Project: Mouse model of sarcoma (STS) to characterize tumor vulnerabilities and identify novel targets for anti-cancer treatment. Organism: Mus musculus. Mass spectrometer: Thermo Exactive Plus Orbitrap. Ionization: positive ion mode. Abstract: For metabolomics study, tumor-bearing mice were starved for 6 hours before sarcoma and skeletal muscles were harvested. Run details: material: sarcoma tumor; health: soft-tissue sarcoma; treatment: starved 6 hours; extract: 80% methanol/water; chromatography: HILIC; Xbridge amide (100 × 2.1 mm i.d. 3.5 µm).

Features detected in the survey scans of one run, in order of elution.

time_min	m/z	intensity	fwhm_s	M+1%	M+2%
9.20	278.830	5.3e4	7	-	-
9.20	274.105	5.1e4	10	-	-
9.20	388.720	4.6e4	5	-	-
9.20	246.005	4.6e4	10	-	-
9.20	476.745	4.5e4	6	-	-
9.20	452.700	4.2e4	5	-	-
9.20	574.721	3.6e4	7	-	-
9.20	308.773	3.6e4	7	-	-
9.20	295.933	3.3e4	7	-	-
9.20	179.982	3.2e4	5	-	-
9.20	254.917	2.9e4	6	-	-
9.20	318.888	2.9e4	6	-	-
9.20	238.940	2.9e4	5	-	-
9.20	568.706	2.9e4	5	-	-
9.20	296.145	2.7e4	17	-	-
9.22	222.030	1.0e5	8	-	-
9.22	236.888	8.1e4	7	-	-
9.22	233.079	5.5e4	11	-	-
9.22	218.150	4.6e4	5	-	-
9.22	194.877	4.4e4	5	-	-
9.22	220.910	4.2e4	6	-	-
9.22	465.993	4.1e4	6	-	-
9.22	152.022	4.0e4	11	-	-
9.22	387.011	3.9e4	10	-	-
9.22	279.086	3.9e4	10	-	-
9.22	200.068	2.9e4	7	-	-
9.24	298.814	3.7e5	4	-	-
9.24	158.013	2.3e5	8	-	-
9.24	216.868	2.2e5	5	-	-
9.24	314.845	2.0e5	13	-	-
9.24	276.908	1.9e5	5	-	-
9.24	126.103	1.9e5	14	-	-
9.24	184.074	1.4e5	11	-	-
9.24	116.986	1.2e5	10	-	-
9.24	396.791	1.1e5	10	-	-
9.24	144.033	1.0e5	10	-	-
9.24	300.812	1.0e5	4	-	-
9.24	258.878	9.9e4	5	-	-
9.24	234.834	9.7e4	4	-	-
9.24	354.780	8.3e4	4	-	-
9.24	160.133	7.2e4	11	-	-
9.24	109.076	7.1e4	11	-	-
9.24	101.008	6.3e4	8	-	-
9.24	412.822	5.2e4	8	-	-
9.24	157.080	4.1e4	8	-	-
9.24	428.037	4.0e4	6	-	-
9.24	170.093	4.0e4	8	-	-
9.24	349.055	3.8e4	5	-	-
9.24	184.046	2.6e4	5	-	-
9.24	128.046	2.4e4	6	-	-
9.24	91.054	2.4e4	7	-	-
9.24	99.979	2.1e4	6	-	-
9.26	340.882	4.1e5	6	-	-
9.26	196.878	3.6e5	5	-	-
9.26	170.033	2.1e5	10	-	-
9.26	158.922	1.5e5	6	-	-
9.26	438.859	1.4e5	7	-	-
9.26	176.933	7.6e4	5	-	-
9.26	302.905	5.5e4	6	-	-
9.26	127.098	4.7e4	7	-	-
9.26	167.049	4.6e4	8	-	-
9.26	84.044	4.5e4	13	-	-
9.26	101.071	3.3e4	7	-	-
9.26	166.052	3.1e4	7	-	-
9.28	266.866	5.0e5	5	-	-
9.28	406.911	4.1e5	5	-	-
9.28	282.897	3.9e5	5	-	-
9.28	184.920	3.3e5	5	-	-
9.28	80.951	2.3e5	5	-	-
9.28	348.869	2.3e5	6	-	-
9.28	260.934	1.5e5	5	-	-
9.28	326.906	1.4e5	4	-	-
9.28	360.959	1.3e5	7	-	-
9.28	80.954	1.2e5	7	-	-
9.28	216.015	1.2e5	6	-	-
9.28	286.931	9.5e4	8	-	-
9.28	520.863	9.3e4	7	-	-
9.28	318.948	7.5e4	4	-	-
9.28	188.954	4.2e4	8	-	-
9.30	496.901	4.8e5	11	-	-
9.30	270.957	3.4e5	9	-	-
9.30	488.915	3.2e5	9	-	-
9.30	570.917	2.7e5	8	-	-
9.30	226.931	2.2e5	9	-	-
9.30	160.959	2.0e5	9	-	-
9.30	652.920	1.8e5	8	-	-
9.30	594.879	1.6e5	6	-	-
9.30	406.968	1.5e5	7	-	-
9.30	408.964	1.4e5	8	-	-
9.30	454.891	1.3e5	11	-	-
9.30	824.913	1.1e5	8	-	-
9.30	262.907	1.1e5	7	-	-
9.30	676.882	1.1e5	6	-	-
9.30	372.888	1.1e5	6	-	-
9.30	128.947	1.1e5	6	-	-
9.30	734.923	1.0e5	8	-	-
9.30	758.883	9.0e4	5	-	-
9.30	541.897	9.0e4	9	-	-
9.30	474.919	8.3e4	8	-	-
9.30	537.903	8.1e4	9	-	-
9.30	602.866	7.9e4	9	-	-
9.30	766.872	6.6e4	5	-	-
9.30	498.899	5.5e4	5	-	-
9.30	490.966	4.9e4	6	-	-
9.30	71.242	4.9e4	7	-	-
9.30	294.918	4.6e4	12	-	-
9.32	636.946	4.6e5	7	-	-
9.32	578.904	3.9e5	9	-	-
9.32	430.929	3.0e5	11	-	-
9.32	128.948	2.8e5	5	-	-
9.32	694.988	2.5e5	8	-	-
9.32	718.950	2.4e5	8	-	-
9.32	660.908	2.2e5	9	-	-
9.32	512.932	2.1e5	9	-	-
9.32	742.911	1.6e5	8	-	-
9.32	800.953	1.5e5	8	-	-
9.32	594.935	1.1e5	8	-	-
9.32	310.987	9.6e4	9	-	-
9.32	536.894	8.9e4	8	-	-
9.32	615.913	8.5e4	7	-	-
9.32	488.971	8.3e4	7	-	-
9.32	392.916	7.3e4	8	-	-
9.32	572.970	6.9e4	6	-	-
9.32	545.890	6.4e4	9	-	-
9.32	738.917	6.1e4	6	-	-
9.32	816.926	5.8e4	5	-	-
9.32	544.881	5.2e4	14	-	-
9.32	646.912	5.1e4	9	-	-
9.34	246.933	3.5e5	10	-	-
9.34	472.997	3.1e5	9	-	-
9.34	520.920	2.7e5	10	-	-
9.34	628.959	2.7e5	8	-	-
9.34	516.988	2.5e5	8	-	-
9.34	500.993	2.4e5	8	-	-
9.34	534.976	2.1e5	6	-	-
9.34	476.934	1.8e5	7	-	-
9.34	485.987	1.7e5	8	37	-
9.34	505.955	1.7e5	8	-	-
9.34	558.937	1.6e5	8	-	-
9.34	587.958	1.4e5	7	40	-
9.34	591.952	1.4e5	8	-	-
9.34	622.951	1.4e5	8	-	-
9.34	599.939	1.3e5	7	-	-
9.34	608.992	1.2e5	6	-	-
9.34	776.991	1.2e5	7	-	-
9.34	498.470	1.1e5	6	-	-
9.34	632.953	1.1e5	6	-	-
9.34	447.913	1.1e5	8	-	-
9.34	508.991	1.0e5	10	-	-
9.34	721.002	1.0e5	7	-	-
9.34	611.919	9.4e4	9	-	-
9.34	890.941	8.7e4	8	-	-
9.34	673.954	8.6e4	6	-	-
9.34	500.895	8.6e4	9	-	-
9.34	525.922	8.3e4	9	-	-
9.34	656.914	8.2e4	6	-	-
9.34	524.954	8.1e4	8	-	-
9.34	662.960	8.0e4	8	-	-
9.34	616.979	8.0e4	6	-	-
9.34	493.974	7.6e4	5	-	-
9.34	858.993	7.4e4	5	-	-
9.34	434.962	7.3e4	9	-	-
9.34	595.944	7.0e4	5	-	-
9.34	583.965	7.0e4	3	-	-
9.34	466.980	6.9e4	9	-	-
9.34	664.998	6.5e4	7	-	-
9.34	582.897	6.5e4	9	-	-
9.34	482.907	5.8e4	9	-	-
9.34	624.929	5.4e4	7	-	-
9.34	664.901	5.1e4	9	-	-
9.34	172.035	4.7e4	18	-	-
9.34	457.469	4.0e4	5	-	-
9.36	761.017	4.5e5	7	19	-
9.36	784.978	4.2e5	8	24	-
9.36	726.937	3.6e5	9	19	-
9.36	418.989	3.1e5	8	-	-
9.36	390.994	3.1e5	9	-	-
9.36	578.962	2.9e5	8	-	-
9.36	172.980	2.6e5	12	-	-
9.36	336.986	2.5e5	9	-	-
9.36	808.940	2.4e5	8	-	-
9.36	474.993	2.4e5	8	-	-
9.36	526.989	2.4e5	7	34	-
9.36	556.996	2.3e5	8	-	-
9.36	843.020	2.3e5	7	-	-
9.36	90.977	2.1e5	13	-	-
9.36	458.946	2.1e5	8	-	-
9.36	278.945	2.0e5	10	-	-
9.36	517.936	1.9e5	8	-	-
9.36	579.971	1.8e5	8	-	-
9.36	567.990	1.8e5	7	-	-
9.36	540.949	1.7e5	8	-	-
9.36	376.942	1.6e5	9	-	-
9.36	866.982	1.5e5	7	-	-
9.36	439.926	1.4e5	7	-	-
9.36	328.937	1.4e5	8	-	-
9.36	529.916	1.4e5	8	-	-
9.36	710.962	1.1e5	8	-	-
9.36	360.947	1.1e5	8	-	-
9.36	513.942	1.1e5	7	-	-
9.36	575.977	1.1e5	7	-	-
9.36	640.940	1.0e5	6	-	-
9.36	582.996	1.0e5	6	-	-
9.36	146.019	9.7e4	12	-	-
9.36	603.931	9.6e4	8	-	-
9.36	669.960	9.4e4	5	-	-
9.36	832.901	9.2e4	9	-	-
9.36	451.907	8.5e4	6	-	-
9.36	539.471	7.6e4	5	-	-
9.36	684.869	6.5e4	12	-	-
9.36	474.938	6.3e4	7	-	-
9.36	714.956	5.1e4	5	-	-
9.36	87.749	4.2e4	6	-	-
9.38	247.004	4.9e5	17	14	16
9.38	344.985	4.5e5	13	11	-
9.38	392.990	3.5e5	9	-	-
9.38	329.007	3.1e5	12	18	17
9.38	468.947	2.3e5	7	-	-
9.38	426.988	2.2e5	10	-	-
9.38	550.951	2.2e5	8	-	-
9.38	200.041	2.1e5	15	-	-
9.38	668.895	1.8e5	9	-	-
9.38	638.999	1.7e5	8	-	-
9.38	411.010	1.5e5	10	-	-
9.38	212.972	1.5e5	10	-	-
9.38	602.923	1.5e5	8	-	-
9.38	750.898	1.4e5	9	-	-
9.38	492.908	1.2e5	9	-	-
9.38	442.950	1.0e5	8	-	-
9.38	518.966	9.6e4	11	-	-
9.38	660.965	8.8e4	8	-	-
9.38	533.910	8.8e4	9	-	-
9.38	176.041	8.2e4	12	-	-
9.38	384.977	8.0e4	13	-	-
9.38	685.934	7.7e4	5	-	-
9.38	792.965	7.5e4	6	-	-
9.38	308.909	7.4e4	13	-	-
9.38	704.955	6.9e4	7	-	-
9.38	135.003	6.5e4	12	-	-
9.38	270.978	6.4e4	8	-	-
9.38	590.994	5.9e4	9	-	-
9.38	547.458	5.8e4	6	-	-
9.38	463.887	5.4e4	9	-	-
9.38	618.896	4.7e4	12	-	-
9.38	450.949	4.6e4	12	-	-
9.38	551.332	4.2e4	12	-	-
9.40	438.917	3.1e5	10	-	-
9.40	186.912	2.7e5	17	-	-
9.40	356.914	2.4e5	13	-	-
9.40	422.885	2.3e5	15	-	-
9.40	509.949	2.0e5	8	-	-
9.40	504.889	2.0e5	13	-	-
9.40	586.892	1.8e5	12	-	-
9.40	521.929	1.5e5	8	-	-
9.40	104.997	1.4e5	10	-	-
9.40	286.996	1.3e5	14	-	-
9.40	400.903	1.0e5	9	-	-
9.40	427.946	9.1e4	8	-	-
9.40	415.960	8.7e4	8	-	-
9.40	104.998	8.3e4	9	-	-
9.40	368.946	7.9e4	14	-	-
9.40	580.956	7.9e4	9	-	-
9.40	352.969	7.6e4	11	-	-
9.40	410.905	7.4e4	9	-	-
9.40	684.926	7.3e4	6	-	-
9.40	207.973	6.3e4	13	-	-
9.40	105.000	6.1e4	7	-	-
9.40	510.451	6.0e4	8	-	-
9.40	154.059	5.7e4	19	-	-
9.40	493.013	5.6e4	11	-	-
9.40	462.878	5.6e4	15	-	-
9.40	626.883	4.9e4	9	-	-
9.40	390.911	4.3e4	8	-	-
9.40	157.084	4.2e4	22	-	-
9.42	226.905	2.0e5	15	-	-
9.42	302.975	1.9e5	15	-	-
9.42	305.001	7.2e4	19	-	-
9.42	216.015	7.2e4	7	-	-
9.42	208.939	7.1e4	15	-	-
9.42	460.924	7.0e4	11	-	-
9.42	128.970	4.8e4	12	-	-
9.42	235.921	3.9e4	10	-	-
9.42	304.970	3.4e4	13	-	-
9.42	326.935	3.1e4	10	-	-
9.43	180.979	3.2e5	22	-	-
9.43	178.059	2.1e5	23	-	-
9.43	318.900	8.8e4	12	-	-
9.43	228.037	5.0e4	18	-	-
9.43	124.938	4.2e4	13	-	-
9.43	270.965	4.1e4	14	-	-
9.45	204.994	1.5e5	19	-	-
9.45	136.048	6.9e4	19	-	-
9.45	266.897	6.4e4	13	-	-
9.45	185.991	4.7e4	17	-	-
9.45	129.052	4.2e4	14	-	-
9.47	220.971	2.1e5	19	-	-
9.47	380.875	1.0e5	18	-	-
9.47	446.847	8.9e4	18	-	-
9.47	286.944	7.4e4	13	-	-
9.47	288.993	6.5e4	11	-	-
9.47	242.879	4.5e4	16	-	-
9.47	252.929	4.3e4	11	-	-
9.47	228.955	3.9e4	9	-	-
9.47	402.882	3.7e4	10	-	-
9.47	173.079	3.7e4	14	-	-
9.47	454.834	3.6e4	8	-	-
9.47	462.821	3.6e4	11	-	-
9.47	252.890	2.7e4	9	-	-
9.49	127.098	1.1e5	39	-	-
9.49	283.020	8.7e4	21	-	-
9.49	356.856	8.6e4	14	-	-
9.49	299.208	7.0e4	9	-	-
9.49	183.012	7.0e4	17	-	-
9.49	246.181	6.4e4	7	-	-
9.49	244.933	5.2e4	9	-	-
9.49	255.098	4.8e4	7	-	-
9.49	188.962	4.6e4	13	-	-
9.49	286.034	4.1e4	6	-	-
9.49	217.105	4.1e4	15	-	-
9.49	138.920	4.1e4	6	-	-
9.49	396.849	3.8e4	11	-	-
9.49	152.022	3.7e4	9	-	-
9.49	164.009	3.7e4	23	-	-
9.49	144.922	3.6e4	8	-	-
9.49	371.037	3.4e4	19	-	-
9.49	222.005	3.2e4	10	-	-
9.49	552.811	2.9e4	6	-	-
9.49	206.028	2.8e4	10	-	-
9.49	334.875	2.7e4	11	-	-
9.49	236.945	2.7e4	13	-	-
9.49	96.927	2.1e4	5	-	-
9.52	130.098	4.1e5	39	-	-
9.52	72.081	2.2e5	9	-	-
9.52	170.033	2.1e5	10	-	-
9.52	302.208	1.6e5	10	16	-
9.52	198.989	1.4e5	18	-	-
9.52	204.940	9.3e4	15	-	-
9.52	206.056	9.2e4	20	-	-
9.52	120.102	7.0e4	27	-	-
9.52	194.033	6.8e4	5	-	-
9.52	158.922	4.8e4	20	-	-
9.52	89.107	3.9e4	6	-	-
9.52	192.074	3.0e4	13	-	-
9.52	111.092	2.9e4	39	-	-
9.52	204.135	2.8e4	16	-	-
9.52	186.944	2.8e4	14	-	-
9.52	102.066	2.4e4	59	-	-
9.52	246.982	2.3e4	11	-	-
9.54	138.968	8.7e4	17	-	-
9.54	70.065	5.5e4	34	-	-
9.54	145.109	3.1e4	21	-	-
9.54	109.076	2.4e4	22	-	-
9.56	162.929	4.7e4	19	-	-
9.56	141.001	3.3e4	16	-	-
9.56	268.894	2.2e4	15	-	-
9.58	112.082	7.1e4	11	-	-
9.58	202.922	3.6e4	14	-	-
9.58	122.071	2.8e4	14	-	-
9.58	450.019	2.7e4	15	-	-
9.58	220.914	2.1e4	22	-	-
9.60	160.133	9.4e4	60	-	-
9.60	134.069	8.9e4	15	-	-
9.60	265.112	8.7e4	15	-	-
9.60	162.113	8.4e4	93	-	-
9.60	194.139	4.5e4	13	-	-
9.60	284.197	3.8e4	27	-	-
9.60	227.114	2.5e4	58	-	-
9.60	131.101	2.4e4	33	-	-
9.60	196.878	2.3e4	32	-	-
9.60	128.082	2.2e4	51	-	-
9.60	200.894	2.2e4	24	-	-
9.63	95.064	4.3e4	16	-	-
9.63	347.229	3.8e4	22	-	-
9.63	96.957	3.7e4	65	-	-
9.63	306.859	3.2e4	22	-	-
9.63	156.979	2.2e4	53	-	-
9.67	218.896	2.5e4	57	-	-
9.67	285.089	2.3e4	16	-	-
9.70	222.170	9.5e4	10	11	-
9.70	627.202	2.8e4	12	-	-
9.70	243.678	2.2e4	39	-	-
9.72	96.057	3.9e4	24	-	-
9.72	176.876	3.3e4	28	-	-
9.72	508.004	2.8e4	80	-	-
9.72	118.082	2.1e4	10	-	-
9.75	113.084	1.5e5	21	6	-
9.75	349.055	7.5e4	68	-	-
9.75	112.090	6.7e4	26	-	-
9.75	170.097	5.4e4	88	-	-
9.75	142.027	4.9e4	60	-	-
9.75	204.123	4.1e4	105	-	-
9.75	225.016	3.4e4	63	-	-
9.75	348.071	3.0e4	77	-	-
9.77	123.055	4.5e5	58	-	-
9.77	101.071	1.8e5	65	-	-
9.77	126.022	1.8e5	68	-	-
9.77	241.130	1.2e5	92	-	-
9.77	428.037	9.8e4	69	12	-
9.77	243.176	9.1e4	80	-	-
9.77	112.091	8.8e4	20	-	-
